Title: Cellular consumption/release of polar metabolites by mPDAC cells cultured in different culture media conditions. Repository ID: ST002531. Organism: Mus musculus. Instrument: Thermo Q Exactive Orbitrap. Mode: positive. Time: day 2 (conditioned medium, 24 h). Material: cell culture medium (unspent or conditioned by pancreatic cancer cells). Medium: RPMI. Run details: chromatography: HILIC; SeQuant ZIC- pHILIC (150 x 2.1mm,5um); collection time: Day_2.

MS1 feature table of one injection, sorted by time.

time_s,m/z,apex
789,290.270,1.7e5
789,116.084,5.6e4
789,175.054,5.1e4
789,131.082,4.8e4
789,130.061,4.4e4
790,189.135,2.9e5
790,383.219,7.6e4
790,668.038,4.7e4
790,399.892,4.5e4
790,294.155,4.4e4
791,212.106,8.8e4
791,638.123,7.8e4
791,172.153,6.7e4
791,133.076,5.7e4
791,174.128,5.4e4
793,460.132,4.6e4
793,422.870,4.5e4
795,133.093,4.3e5
795,298.220,1.8e5
796,164.930,1.5e5
796,438.150,1.4e5
796,133.113,1.2e5
796,180.045,9.3e4
796,159.532,7.7e4
796,201.088,7.2e4
796,138.067,4.4e4
797,279.160,8.4e4
797,148.061,5.8e4
797,190.958,5.3e4
797,221.018,4.7e4
798,326.197,6.0e4
798,482.168,4.5e4
799,196.159,2.1e5
801,161.129,8.4e4
802,128.954,5.5e5
802,164.113,7.6e4
802,92.071,4.9e4
803,168.152,1.5e5
805,133.093,1.8e5
805,320.215,1.6e5
805,104.067,4.5e4
812,351.938,8.4e4
813,203.956,4.7e4
814,316.189,7.8e4
816,319.162,2.4e5
818,405.201,5.7e4
820,212.084,6.4e4
821,133.061,5.9e4
822,104.075,6.2e4
822,120.066,5.3e4
822,360.324,5.0e4
824,261.122,4.8e5
825,302.148,8.1e4
827,90.055,6.1e4
829,136.107,9.4e4
829,277.096,4.4e4
830,159.530,4.5e4
831,104.067,5.7e4
831,96.045,4.4e4
835,106.972,4.4e4
836,131.090,4.4e5
837,147.106,1.8e5
837,79.990,5.6e4
837,335.158,5.2e4
838,84.081,2.9e5
838,130.081,9.2e4
839,147.107,2.0e5
839,147.123,5.5e4
841,159.531,7.2e4
841,147.132,5.9e4
842,234.078,5.4e5
842,130.082,1.3e5
842,135.103,8.5e4
842,215.095,6.0e4
842,359.165,5.5e4
842,147.101,5.0e4
842,482.406,4.6e4
843,152.130,2.9e5
843,225.091,6.6e4
844,84.081,4.7e5
844,358.201,4.5e5
844,191.077,4.0e5
844,212.087,7.4e4
844,191.103,6.4e4
844,89.098,4.8e4
844,103.956,4.5e4
845,148.110,2.5e5
845,231.070,1.4e5
845,266.135,1.0e5
845,212.085,1.0e5
845,363.047,7.0e4
845,364.222,6.9e4
845,197.097,6.7e4
845,135.123,5.7e4
845,469.017,4.8e4
847,147.119,2.7e5
847,169.095,2.1e5
847,130.091,1.1e5
847,147.100,6.3e4
847,147.125,6.3e4
847,240.171,5.8e4
847,315.159,5.4e4
847,235.081,5.2e4
847,153.140,5.0e4
847,297.042,4.5e4
848,147.129,1.3e5
848,147.094,1.1e5
848,212.106,9.2e4
848,119.040,5.7e4
848,154.130,5.3e4
848,250.052,4.9e4
848,130.101,4.9e4
848,283.166,4.6e4
848,130.072,4.5e4
849,143.040,1.4e5
849,130.092,1.1e5
850,147.118,2.2e5
852,147.096,8.1e4
852,137.083,4.9e4
855,375.938,5.3e4
856,171.121,4.3e4
858,250.995,5.1e4
860,322.911,9.6e4
860,167.082,4.5e4
861,330.203,5.8e4
861,464.151,4.8e4
862,70.065,3.4e5
862,400.888,1.2e5
862,138.010,7.5e4
862,274.995,6.9e4
862,74.079,5.4e4
862,98.802,5.1e4
864,175.107,2.5e5
864,175.135,2.3e5
864,130.107,1.1e5
864,114.092,5.5e4
865,175.088,1.6e5
865,424.069,1.4e5
865,136.062,5.6e4
866,157.108,2.2e5
867,139.051,9.2e4
868,175.095,6.1e5
868,253.097,2.8e5
868,87.079,1.4e5
868,329.139,9.8e4
868,85.171,7.8e4
870,159.534,3.4e5
870,73.063,1.4e5
870,188.445,9.1e4
871,175.155,4.2e5
871,181.116,2.0e5
871,74.197,1.3e5
871,115.914,1.1e5
871,74.200,8.9e4
872,179.133,2.9e5
872,74.079,2.7e5
872,350.419,1.6e5
872,168.776,1.5e5
872,90.042,1.3e5
872,88.810,1.2e5
872,192.272,1.2e5
872,75.486,1.1e5
873,424.048,4.0e5
873,219.109,2.8e5
873,73.064,2.2e5
873,90.091,1.9e5
873,506.438,1.8e5
873,131.130,1.5e5
873,71.804,1.2e5
873,83.753,1.2e5
873,74.215,9.1e4
873,88.793,8.7e4
874,135.115,5.2e5
874,175.102,4.7e5
874,175.147,4.1e5
874,662.501,2.8e5
874,377.234,2.7e5
874,586.861,1.9e5
874,181.160,1.6e5
874,103.912,1.5e5
874,85.261,1.5e5
874,138.017,1.4e5
874,81.207,1.3e5
874,113.241,1.2e5
874,74.194,1.0e5
875,175.134,5.2e5
875,175.151,4.9e5
875,74.097,3.9e5
875,159.596,2.4e5
875,216.328,2.1e5
875,224.285,1.9e5
875,384.585,1.8e5
875,74.024,1.7e5
875,97.533,1.5e5
875,86.420,1.5e5
875,115.618,1.5e5
875,82.647,1.3e5
875,93.019,1.1e5
875,82.284,1.0e5
875,74.226,9.6e4
